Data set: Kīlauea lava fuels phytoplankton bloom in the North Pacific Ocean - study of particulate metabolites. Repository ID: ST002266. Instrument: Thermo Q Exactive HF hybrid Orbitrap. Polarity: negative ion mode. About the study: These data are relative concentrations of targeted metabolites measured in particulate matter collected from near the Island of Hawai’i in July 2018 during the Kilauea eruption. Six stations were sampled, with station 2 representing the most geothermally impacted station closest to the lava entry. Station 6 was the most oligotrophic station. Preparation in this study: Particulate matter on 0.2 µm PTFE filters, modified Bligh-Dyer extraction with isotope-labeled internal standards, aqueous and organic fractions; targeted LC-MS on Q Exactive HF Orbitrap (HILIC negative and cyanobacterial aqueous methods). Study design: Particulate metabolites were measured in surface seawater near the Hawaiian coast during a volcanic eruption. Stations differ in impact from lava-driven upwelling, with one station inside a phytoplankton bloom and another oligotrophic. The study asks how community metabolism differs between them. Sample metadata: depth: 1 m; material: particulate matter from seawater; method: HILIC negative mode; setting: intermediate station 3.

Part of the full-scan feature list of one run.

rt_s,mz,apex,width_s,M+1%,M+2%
851,283.8804,1.1e5,54,-,-
851,283.6297,7.3e4,171,-,-
851,84.0079,5.2e4,5,-,-
852,140.9647,8.8e4,33,-,-
853,102.9877,7.6e4,25,-,-
853,303.8765,5.4e4,10,-,-
854,61.1145,3.7e5,12,-,-
854,83.0239,2.8e5,5,-,-
854,178.8147,6.8e4,10,-,-
854,111.0189,5.7e4,5,-,-
855,157.1227,2.4e5,189,-,-
855,76.9902,1.6e5,59,-,-
855,172.9763,8.4e4,5,-,-
856,114.9352,3.9e5,16,-,-
856,190.9183,3.4e5,64,-,-
856,129.0548,7.4e4,21,-,-
857,156.9425,2.7e5,68,-,-
859,283.6374,8.3e4,186,-,-
859,105.9349,5.1e4,20,-,-
860,228.0700,9.8e4,12,-,-
860,227.7827,8.5e4,7,-,-
860,232.8964,5.5e4,6,-,-
860,88.0029,5.1e4,8,-,-
861,60.9571,1.8e5,18,-,-
861,241.8953,1.5e5,20,-,-
861,149.9619,9.4e4,34,-,-
861,85.0284,7.2e4,13,-,-
861,117.9277,6.6e4,5,-,-
861,134.9598,4.7e4,9,-,-
862,150.9587,8.7e4,68,-,-
862,99.9247,4.4e4,8,-,-
864,61.0095,1.0e5,13,-,-
865,367.0365,3.6e5,13,-,-
865,132.0558,2.9e5,4,-,-
865,223.0458,2.5e5,6,-,-
865,145.0511,2.2e5,4,-,-
865,91.0290,1.9e5,6,-,-
865,148.0508,1.6e5,4,-,-
865,98.0237,1.2e5,11,-,-
865,137.9398,1.1e5,5,-,-
